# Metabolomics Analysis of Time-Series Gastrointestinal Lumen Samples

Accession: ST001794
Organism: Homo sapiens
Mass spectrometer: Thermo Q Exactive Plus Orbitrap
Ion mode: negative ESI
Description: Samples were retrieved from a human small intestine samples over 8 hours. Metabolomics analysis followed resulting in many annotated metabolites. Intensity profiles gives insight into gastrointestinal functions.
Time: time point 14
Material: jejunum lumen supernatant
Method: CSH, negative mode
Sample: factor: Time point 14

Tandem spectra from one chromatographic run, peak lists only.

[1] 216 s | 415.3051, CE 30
above 25% of base peak: [314.8726; 378.8642]
5-25%: [79.0712; 161.8331; 162.1954; 201.2139; 363.3454; 413.5050]

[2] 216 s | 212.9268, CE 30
above 25% of base peak: [147.0994; 149.1151]
5-25%: [92.0489; 93.0523; 136.0423; 137.0453; 140.9997; 142.0034; 148.1116; 156.0107; 157.0145]

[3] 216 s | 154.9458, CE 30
above 25% of base peak: [154.9458]
below 5%: [72.9914]

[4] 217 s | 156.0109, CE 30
above 25% of base peak: [92.0489; 156.0109]
below 5%: [78.9717; 79.9796]

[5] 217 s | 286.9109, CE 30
above 25% of base peak: [232.9235]
5-25%: [197.1061; 214.9136]
below 5%: [197.1276]

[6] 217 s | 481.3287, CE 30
above 25% of base peak: [137.2929; 203.0788; 222.5856; 391.2331]

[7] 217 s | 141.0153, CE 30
above 25% of base peak: [73.0081; 75.8944; 80.9325; 81.0836; 81.8991; 84.0594; 84.9537; 84.9596; 107.0064; 108.0659; 111.1174; 114.0908; 117.8636; 120.8886; 121.0069; 132.8565; 137.9684]

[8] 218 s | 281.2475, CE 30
above 25% of base peak: [281.2474]
below 5%: [70.3101]

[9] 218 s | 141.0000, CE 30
above 25% of base peak: [78.1715; 82.5661]

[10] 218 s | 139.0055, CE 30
above 25% of base peak: [96.9585; 139.0053]
below 5%: [111.3266; 120.1468]

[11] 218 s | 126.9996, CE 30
above 25% of base peak: [70.0581; 81.1034; 87.9796; 101.1041; 107.1154; 114.8856; 125.0858]

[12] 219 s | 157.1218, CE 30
above 25% of base peak: [113.9247; 157.1219]
5-25%: [96.9745; 98.9376]
below 5%: [77.9925; 92.0496; 113.0956]

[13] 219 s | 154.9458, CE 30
above 25% of base peak: [154.9457]
below 5%: [72.9915]

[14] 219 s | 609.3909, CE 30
above 25% of base peak: [72.8208; 75.2199; 75.3460; 202.6846]

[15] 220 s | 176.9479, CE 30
above 25% of base peak: [156.9414]
5-25%: [94.9788; 158.9383; 176.9483]

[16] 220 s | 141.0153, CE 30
above 25% of base peak: [75.1007; 76.5556; 92.5624]

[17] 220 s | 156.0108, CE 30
above 25% of base peak: [92.0490; 156.0109]
below 5%: [78.9717; 79.9797]

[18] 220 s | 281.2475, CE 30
above 25% of base peak: [281.2475]
below 5%: [70.3101]

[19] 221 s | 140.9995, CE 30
above 25% of base peak: [74.1854; 75.6122; 81.2880]

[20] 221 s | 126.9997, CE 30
above 25% of base peak: [82.0939; 85.4249]

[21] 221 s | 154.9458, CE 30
above 25% of base peak: [154.9458]
below 5%: [72.9914]

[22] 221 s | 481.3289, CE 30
above 25% of base peak: [71.9526; 164.0300; 201.2434; 391.2345; 394.1120]

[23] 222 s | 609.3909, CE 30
above 25% of base peak: [85.9141; 181.0197; 193.8481; 331.0462]

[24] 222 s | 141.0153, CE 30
above 25% of base peak: [137.4466; 141.0186]

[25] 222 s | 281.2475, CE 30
above 25% of base peak: [281.2475]
below 5%: [281.1550; 281.3199]

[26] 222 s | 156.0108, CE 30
above 25% of base peak: [92.0489; 156.0109]
below 5%: [78.9720; 79.9793]

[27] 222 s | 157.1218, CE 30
above 25% of base peak: [113.9246; 157.1220]
5-25%: [98.9375]
below 5%: [75.0070; 93.0521]

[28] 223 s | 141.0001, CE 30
above 25% of base peak: [80.6266; 82.0849; 83.9136; 89.7560; 110.7604; 110.8727]

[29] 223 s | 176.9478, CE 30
above 25% of base peak: [156.9415]
5-25%: [94.9788; 158.9369; 176.9483]

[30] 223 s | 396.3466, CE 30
above 25% of base peak: [191.0337; 201.6551; 251.5783; 253.7764; 291.2299; 386.5645]

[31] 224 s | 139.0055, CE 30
above 25% of base peak: [96.9585; 139.0052]
below 5%: [85.9951]

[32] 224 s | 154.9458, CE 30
above 25% of base peak: [154.9457]
below 5%: [72.9914; 141.1477; 148.8627]

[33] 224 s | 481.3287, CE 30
above 25% of base peak: [149.0901; 175.1784; 202.2575; 261.0484; 391.2341]

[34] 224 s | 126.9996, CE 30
above 25% of base peak: [100.0943; 110.6653]

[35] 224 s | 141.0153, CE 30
above 25% of base peak: [70.0405; 70.9563; 74.9935; 76.8977; 88.0153; 93.1158; 95.9321; 96.0258; 96.0341; 100.0547; 105.8910; 107.9500; 111.9642; 125.1188; 129.1419; 129.1529; 137.0546; 137.8986; 141.0189]

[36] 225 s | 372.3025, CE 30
above 25% of base peak: [197.7229; 304.2103]
5-25%: [130.9248; 142.2679]

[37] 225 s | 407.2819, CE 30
above 25% of base peak: [311.2944]

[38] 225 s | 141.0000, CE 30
above 25% of base peak: [118.2129; 127.5311]

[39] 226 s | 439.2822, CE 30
above 25% of base peak: [197.0886; 197.1081; 304.2039]
5-25%: [141.1638; 174.1578; 204.9601; 221.9092; 308.0180; 315.8431; 321.9771]

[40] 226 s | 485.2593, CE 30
above 25% of base peak: [154.9458; 172.9563]
5-25%: [311.2935]

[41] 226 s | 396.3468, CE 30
above 25% of base peak: [304.2035; 312.2968]
5-25%: [86.8657; 102.9937; 162.0340; 177.9949; 314.3034]

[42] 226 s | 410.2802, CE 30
above 25% of base peak: [311.2945; 312.2978]
below 5%: [392.2336]

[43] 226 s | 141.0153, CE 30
above 25% of base peak: [75.9011; 78.3020; 129.4869]

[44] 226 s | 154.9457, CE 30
above 25% of base peak: [154.9458]
below 5%: [70.4912; 92.0484; 101.0602]

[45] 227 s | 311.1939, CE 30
above 25% of base peak: [77.8215]

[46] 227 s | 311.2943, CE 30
above 25% of base peak: [311.2944]
below 5%: [77.8215]

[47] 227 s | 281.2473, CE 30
above 25% of base peak: [281.2474]
below 5%: [198.0208]

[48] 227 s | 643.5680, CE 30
above 25% of base peak: [311.2945]

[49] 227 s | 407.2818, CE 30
above 25% of base peak: [311.2943]

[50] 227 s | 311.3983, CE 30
above 25% of base peak: [77.8215]

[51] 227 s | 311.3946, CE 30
above 25% of base peak: [311.2943]
below 5%: [311.2103; 311.3820]

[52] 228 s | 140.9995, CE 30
above 25% of base peak: [81.9622; 83.9318; 85.8828; 85.9519; 89.9967; 96.0552; 102.1258; 105.8705; 106.0953; 110.8587; 112.9894; 133.1500]

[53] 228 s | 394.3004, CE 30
above 25% of base peak: [312.2977]
5-25%: [311.2947; 394.2986]

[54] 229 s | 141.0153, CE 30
above 25% of base peak: [71.0441; 77.7417; 77.8727; 98.1515; 136.7106]

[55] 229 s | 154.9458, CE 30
above 25% of base peak: [154.9457]
below 5%: [72.9916; 146.0378]

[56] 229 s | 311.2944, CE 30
above 25% of base peak: [311.2944]
below 5%: [274.8784]

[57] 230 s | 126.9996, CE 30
above 25% of base peak: [106.7304; 111.0966; 114.8105]

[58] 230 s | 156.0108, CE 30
above 25% of base peak: [92.0489; 156.0109]
below 5%: [78.9723; 79.9795]

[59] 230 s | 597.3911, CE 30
above 25% of base peak: [158.8654; 188.8265; 234.1620; 304.1935; 304.2255; 492.7139; 535.1093]

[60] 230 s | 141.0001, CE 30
above 25% of base peak: [82.9928]

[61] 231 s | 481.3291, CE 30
above 25% of base peak: [203.0751; 391.2360]
5-25%: [104.1388; 122.0944; 177.8600]

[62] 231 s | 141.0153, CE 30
above 25% of base peak: [71.2802; 71.8731; 83.2321; 84.3673; 86.2238]

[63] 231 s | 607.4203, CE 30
above 25% of base peak: [165.9027; 203.0748; 278.3236; 313.8508]
